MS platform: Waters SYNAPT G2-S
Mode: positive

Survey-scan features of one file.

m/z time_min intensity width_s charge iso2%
231.138 4.59 8.0e3 17 - -
229.123 4.59 7.6e3 17 - -
203.109 4.59 7.1e3 24 - -
141.019 4.59 7.0e3 17 - -
249.148 4.59 7.0e3 17 - -
281.079 4.59 7.0e3 24 - -
105.070 4.59 6.8e3 17 - -
429.173 4.67 2.9e4 21 1 -
269.136 4.67 8.7e3 17 - -
577.246 4.73 4.8e4 13 1 -
572.291 4.73 1.9e4 13 - -
725.356 4.81 4.2e4 12 - -
328.212 4.81 9.4e3 20 - -
285.185 4.81 9.4e3 15 - -
369.152 4.87 5.3e5 12 1 -
311.149 4.87 5.3e4 12 - -
193.062 4.87 3.3e4 12 2 -
385.123 4.87 2.3e4 17 - -
293.138 4.87 2.3e4 12 1 -
135.117 4.87 1.9e4 12 - -
265.143 4.87 1.5e4 12 - -
153.128 4.87 1.4e4 12 - -
107.086 4.87 1.3e4 12 - -
391.134 4.87 1.2e4 12 1 -
184.057 4.87 1.2e4 12 - -
283.154 4.87 9.6e3 12 - -
247.133 4.87 8.5e3 12 - -
401.089 4.87 7.8e3 12 - -
431.122 4.87 7.6e3 42 - -
347.171 4.87 7.4e3 20 - -
330.227 5.01 4.2e4 25 - -
537.251 5.07 1.8e4 25 - -
369.152 5.15 4.3e4 17 1 -
267.120 5.21 3.3e4 17 1 -
180.102 5.21 2.0e4 17 1 -
305.186 5.21 1.7e4 32 1 -
379.100 5.21 1.6e4 25 - -
417.239 5.21 1.3e4 13 - -
233.078 5.21 1.0e4 45 - -
181.086 5.21 8.1e3 20 - -
